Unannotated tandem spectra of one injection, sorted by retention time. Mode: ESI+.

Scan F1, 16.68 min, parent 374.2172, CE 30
{"peaks": [[88.1120,999],[88.5762,592],[59.0606,568],[72.5718,568],[92.5540,547],[97.8178,544],[51.4715,543]]}

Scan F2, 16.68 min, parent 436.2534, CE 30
{"peaks": [[149.0231,999],[167.0338,226],[71.0856,159],[57.0699,75]]}

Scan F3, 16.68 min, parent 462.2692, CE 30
{"peaks": [[88.1121,999],[102.1272,676],[164.8058,344],[372.0269,315]]}

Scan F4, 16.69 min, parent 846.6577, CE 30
{"peaks": [[591.5696,999],[184.0736,449],[644.8461,121],[566.8009,117],[710.8925,109],[664.5983,104]]}

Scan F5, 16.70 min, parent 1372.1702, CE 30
{"peaks": [[339.2887,999],[392.2935,176],[230.7782,110],[280.8831,102],[340.2996,101],[168.1576,97],[270.9843,95]]}

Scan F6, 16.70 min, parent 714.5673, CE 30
{"peaks": [[114.7290,999],[395.3139,957],[189.2239,738]]}

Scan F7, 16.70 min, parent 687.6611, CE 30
{"peaks": [[624.5953,999],[268.2639,820],[606.5783,298],[133.0857,266],[282.2195,228]]}

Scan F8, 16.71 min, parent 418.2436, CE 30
{"peaks": [[88.1123,999],[59.0604,718],[123.0810,714],[147.4267,618],[52.3670,520]]}

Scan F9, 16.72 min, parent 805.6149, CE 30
{"peaks": [[184.0731,999],[606.5529,392],[605.5522,79],[86.0964,63],[95.0856,48],[591.5511,39]]}

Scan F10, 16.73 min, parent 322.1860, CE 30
{"peaks": [[50.9158,999],[96.5386,803]]}

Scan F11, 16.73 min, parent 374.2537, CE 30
{"peaks": [[88.1122,999],[74.0963,500],[90.1140,285],[80.9563,274],[151.1006,256],[371.9505,252]]}

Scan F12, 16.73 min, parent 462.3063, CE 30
{"peaks": [[88.1120,999],[102.1283,752],[59.0605,562],[56.0652,368],[356.7266,345]]}

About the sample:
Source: Caenorhabditis elegans
Mass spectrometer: Thermo Orbitrap ID-X Tribrid
Study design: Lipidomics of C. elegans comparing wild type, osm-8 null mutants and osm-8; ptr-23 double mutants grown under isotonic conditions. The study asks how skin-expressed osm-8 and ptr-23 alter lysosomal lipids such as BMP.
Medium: NGM plates with OP50, 51 mM NaCl
Time: day 1 adult
Genotype: wild type
Method: positive mode lipidomics, C18
Material: whole worms (day 1 adults)
Data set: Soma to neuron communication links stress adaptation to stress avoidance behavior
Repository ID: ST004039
